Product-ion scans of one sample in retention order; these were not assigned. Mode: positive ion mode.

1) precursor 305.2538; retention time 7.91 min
strong (>30%): 105.0705 107.0863 117.0703 119.0847 121.1022 131.0852 133.1015 147.1177 161.1339 245.2251

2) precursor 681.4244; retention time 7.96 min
strong (>30%): 681.4170
medium (5-30%): 135.0024 197.1288 277.1767 299.1590 351.3239 379.1636 410.8474 528.3307 603.3914

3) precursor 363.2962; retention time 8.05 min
strong (>30%): 179.1450
medium (5-30%): 121.1056 149.0993 158.9664 177.1024 189.1661 193.1532 201.1729 275.1988 327.0888

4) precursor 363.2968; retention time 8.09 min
strong (>30%): 123.0810 179.1446 307.2268
medium (5-30%): 97.0629 131.0886 137.0947 149.1333 151.1132 180.1447 289.2689

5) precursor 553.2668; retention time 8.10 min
strong (>30%): 553.2601
medium (5-30%): 206.0572 253.1022 274.2224 307.2607 340.1451 408.8568 419.1760 461.2562 551.6486

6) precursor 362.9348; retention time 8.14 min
strong (>30%): 123.0782 158.9698 164.9348 179.1451 180.1427 188.9256 226.9506 287.1013 300.9138 361.2562

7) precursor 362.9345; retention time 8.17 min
strong (>30%): 129.0936 158.9650 161.1360 171.1052 199.1206 223.0937 226.9556 254.8724 305.2413 322.2947

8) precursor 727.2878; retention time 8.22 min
strong (>30%): 659.2894
medium (5-30%): 226.9610 388.8623 429.2661 655.5241 660.3031 661.2910 678.2960 690.8762 723.9510

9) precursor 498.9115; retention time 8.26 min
strong (>30%): 158.9651 226.9526
medium (5-30%): 213.0664 223.1083 276.9382 423.1609 431.1816 433.1509 496.3287 497.2810

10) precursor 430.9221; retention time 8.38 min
strong (>30%): 158.9653 226.9541
medium (5-30%): 111.0142 185.0748 223.1382 228.9548 347.9008 385.8586 407.2948 429.3180

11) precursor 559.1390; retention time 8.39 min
strong (>30%): 559.1312
medium (5-30%): 200.9523 262.1453 277.1836 279.0754 279.1818 489.2724 503.2952 557.2822 557.3950

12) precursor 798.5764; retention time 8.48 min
strong (>30%): 184.0729 185.0795
medium (5-30%): 158.9629 226.9534 262.9251 301.2138 336.9519 398.8663 457.8898 780.5522

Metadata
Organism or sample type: Acropora yongei
Instrument: maXis
Preparation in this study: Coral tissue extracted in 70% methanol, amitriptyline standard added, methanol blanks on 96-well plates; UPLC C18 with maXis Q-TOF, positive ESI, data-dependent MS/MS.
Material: coral tissue extract
Extract: 70% methanol
Method: C18 UPLC, positive ESI, maXis Q-TOF
Data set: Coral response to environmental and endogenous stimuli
